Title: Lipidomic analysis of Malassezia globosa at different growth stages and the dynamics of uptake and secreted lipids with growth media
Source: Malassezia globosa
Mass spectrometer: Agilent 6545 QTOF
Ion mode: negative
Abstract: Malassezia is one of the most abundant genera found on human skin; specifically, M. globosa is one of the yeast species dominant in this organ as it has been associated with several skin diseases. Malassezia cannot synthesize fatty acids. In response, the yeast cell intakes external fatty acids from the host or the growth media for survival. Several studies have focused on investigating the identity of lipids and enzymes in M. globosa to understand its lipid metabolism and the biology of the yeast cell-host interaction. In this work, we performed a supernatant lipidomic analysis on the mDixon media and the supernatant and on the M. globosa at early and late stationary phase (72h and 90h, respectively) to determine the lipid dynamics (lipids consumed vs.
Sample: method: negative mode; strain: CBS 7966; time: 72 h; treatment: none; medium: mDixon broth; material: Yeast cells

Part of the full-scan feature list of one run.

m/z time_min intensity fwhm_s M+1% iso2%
262.039 14.77 1.1e3 2 - -
129.004 14.78 1.0e3 8 - -
221.024 14.78 8.7e2 3 - -
231.015 14.79 1.2e3 5 - -
192.014 14.80 1.2e3 3 - -
1036.995 14.80 8.8e2 34 - -
161.004 14.81 1.4e3 10 - -
245.028 14.82 8.8e2 2 - -
489.319 14.84 1.5e3 3 - -
235.024 14.85 1.5e3 2 - -
461.331 14.86 1.1e3 2 - -
218.013 14.88 9.6e2 5 - -
219.028 14.88 1.4e3 5 - -
159.020 14.88 1.2e3 4 - -
160.009 14.88 8.9e2 10 - -
231.013 14.90 1.4e3 11 - -
239.060 14.91 1.1e3 2 - -
245.030 14.91 9.9e2 8 - -
134.895 14.94 9.7e2 6 - -
175.873 14.95 8.8e2 4 - -
182.988 14.95 1.4e3 5 - -
128.002 14.96 1.3e3 2 - -
125.899 14.97 1.2e3 4 - -
560.332 14.97 8.4e2 14 - -
255.234 15.00 1.0e3 4 - -
460.318 15.01 1.0e3 3 - -
176.004 15.01 9.7e2 2 - -
142.925 15.02 1.9e3 2 - -
262.039 15.05 9.0e2 20 - -
279.031 15.05 8.4e2 2 - -
158.026 15.08 8.4e2 7 - -
201.056 15.09 1.0e3 3 - -
989.232 15.10 1.2e3 5 - -
189.022 15.11 1.1e3 6 - -
219.011 15.11 1.0e3 9 - -
443.351 15.12 1.2e3 8 - -
990.234 15.12 9.7e2 6 76 -
505.318 15.12 9.2e2 5 - -
203.035 15.12 9.0e2 2 - -
445.319 15.12 8.7e2 6 - -
173.010 15.13 1.3e3 13 - -
415.323 15.13 1.2e3 4 - -
163.004 15.13 1.1e3 7 - -
155.017 15.13 1.1e3 4 - -
231.012 15.13 1.5e3 4 - -
219.028 15.13 1.5e3 11 - -
216.016 15.13 1.0e3 10 - -
381.231 15.13 9.2e2 2 - -
112.007 15.14 1.6e3 10 - -
128.999 15.14 1.4e3 7 - -
416.326 15.14 1.0e3 7 - -
340.204 15.14 1.3e3 2 - -
1175.778 15.14 1.3e3 9 69 -
429.304 15.14 1.2e3 3 - -
193.012 15.14 9.4e2 3 - -
459.316 15.15 1.5e3 9 - -
607.460 15.15 1.0e3 8 - -
200.024 15.15 9.0e2 6 - -
451.294 15.15 1.6e3 9 - -
560.332 15.15 1.1e3 8 - -
245.029 15.15 8.8e2 14 - -
326.189 15.15 8.5e2 12 - -
729.618 15.16 1.6e3 9 - -
221.025 15.16 1.2e3 4 - -
532.321 15.16 1.2e3 20 - -
218.013 15.16 8.9e2 4 - -
217.035 15.16 8.8e2 12 - -
146.012 15.16 1.8e3 17 - -
233.029 15.16 1.3e3 7 - -
490.319 15.16 8.6e2 13 - -
104.021 15.17 1.4e3 2 - -
471.382 15.17 1.1e3 3 - -
148.008 15.18 1.8e3 5 - -
460.314 15.18 1.4e3 19 - -
261.042 15.18 1.0e3 3 - -
461.331 15.18 9.3e2 12 - -
158.026 15.18 9.3e2 9 - -
219.012 15.18 8.5e2 4 - -
161.005 15.18 1.4e3 3 - -
102.005 15.18 1.1e3 12 - -
730.621 15.18 9.1e2 9 - -
105.017 15.19 1.7e3 3 - -
561.490 15.19 1.4e3 7 - -
746.615 15.19 1.3e3 9 - -
206.014 15.20 1.3e3 10 - -
230.015 15.21 1.0e3 11 - -
234.027 15.21 1.4e3 7 - -
129.003 15.21 8.7e2 2 - -
220.027 15.22 1.1e3 8 - -
429.304 15.23 1.3e3 5 - -
155.017 15.23 9.3e2 7 - -
142.924 15.24 1.4e3 5 - -
119.025 15.24 8.6e2 5 - -
193.012 15.24 9.0e2 2 - -
134.894 15.25 8.5e2 12 - -
443.320 15.25 8.6e2 4 - -
109.041 15.26 9.3e2 9 - -
186.956 15.26 9.3e2 15 - -
139.007 15.27 1.6e3 8 - -
145.049 15.27 1.1e3 8 - -
335.013 15.28 1.0e3 12 - -
200.022 15.28 8.3e2 10 - -
284.268 15.29 8.9e2 3 - -
221.009 15.30 1.1e3 6 - -
245.029 15.31 1.1e3 2 - -
159.022 15.32 1.1e3 8 - -
129.003 15.32 9.0e2 2 - -
119.025 15.34 1.0e3 3 - -
158.026 15.34 8.9e2 5 - -
135.005 15.36 8.4e2 5 - -
274.021 15.37 9.5e2 5 - -
490.318 15.37 9.4e2 2 - -
116.026 15.37 1.1e3 9 - -
190.019 15.38 1.6e3 5 - -
247.024 15.38 1.5e3 20 - -
223.028 15.39 8.3e2 2 - -
155.018 15.40 9.2e2 3 - -
284.269 15.40 9.1e2 3 - -
160.008 15.41 1.0e3 7 - -
443.320 15.42 9.5e2 3 - -
250.021 15.42 1.1e3 2 - -
221.024 15.43 1.0e3 5 - -
429.286 15.44 8.5e2 6 - -
107.025 15.44 8.3e2 3 - -
246.027 15.44 1.5e3 3 - -
216.016 15.44 8.2e2 8 - -
262.039 15.47 9.2e2 5 - -
505.321 15.48 8.3e2 5 - -
474.312 15.49 9.5e2 7 - -
461.330 15.50 8.4e2 9 - -
245.029 15.51 1.1e3 2 - -
284.269 15.51 9.5e2 3 - -
219.049 15.52 1.6e3 5 - -
116.929 15.52 1.4e3 3 - -
202.999 15.52 1.0e3 6 - -
119.025 15.52 8.7e2 18 - -
219.011 15.52 9.7e2 7 - -
1175.779 15.53 8.3e2 8 - -
161.004 15.55 8.5e2 3 - -
429.285 15.55 1.0e3 3 - -
250.022 15.55 8.5e2 4 - -
255.233 15.56 1.0e3 4 - -
109.041 15.56 1.4e3 5 - -
176.005 15.57 9.3e2 3 - -
709.151 15.57 8.4e2 9 - -
501.307 15.58 9.3e2 15 - -
177.017 15.59 9.7e2 4 - -
462.313 15.59 9.7e2 17 - -
177.001 15.60 1.5e3 1 - -
182.989 15.60 1.4e3 5 - -
192.015 15.60 1.2e3 8 - -
262.038 15.61 8.4e2 10 - -
156.014 15.64 1.8e3 2 - -
221.024 15.64 1.2e3 14 - -
159.022 15.65 1.3e3 11 - -
263.035 15.65 1.0e3 3 - -
185.010 15.65 9.6e2 5 - -
223.028 15.66 1.2e3 6 - -
1243.281 15.66 1.1e3 6 - -
165.041 15.67 1.1e3 7 - -
219.031 15.67 9.9e2 3 - -
461.331 15.67 9.8e2 3 - -
1241.282 15.67 1.2e3 4 97 -
1244.281 15.67 8.7e2 4 83 -
265.148 15.67 8.6e2 7 - -
189.021 15.67 8.5e2 2 - -
685.592 15.69 8.3e2 4 - -
1027.868 15.71 9.0e2 18 - -
118.997 15.74 8.8e2 7 - -
142.924 15.74 1.2e3 2 - -
109.041 15.74 9.8e2 7 - -
1152.268 15.75 8.8e2 4 - -
1153.267 15.75 1.7e3 4 91 76
162.007 15.75 9.0e2 10 - -
231.013 15.75 8.8e2 12 - -
221.008 15.77 1.0e3 4 - -
247.024 15.77 1.3e3 7 - -
134.894 15.78 8.5e2 3 - -
139.007 15.79 1.5e3 3 - -
206.014 15.79 1.2e3 10 - -
255.234 15.79 9.4e2 4 - -
149.004 15.80 1.9e3 13 - -
233.030 15.81 1.0e3 8 - -
278.034 15.81 9.1e2 6 - -
415.319 15.82 1.3e3 7 - -
185.010 15.83 9.1e2 6 - -
217.034 15.83 1.0e3 3 - -
658.398 15.85 1.6e3 3 - -
107.025 15.85 9.5e2 9 - -
265.149 15.85 8.7e2 5 - -
218.053 15.86 8.9e2 11 - -
168.836 15.88 1.1e3 6 - -
1107.277 15.88 9.5e2 6 98 -
502.325 15.90 1.0e3 10 - -
1109.274 15.90 8.4e2 5 - -
230.014 15.91 1.1e3 16 - -
231.011 15.93 1.0e3 8 - -
461.331 15.94 8.3e2 14 - -
532.320 15.97 1.3e3 20 - -
104.021 15.97 1.0e3 8 - -
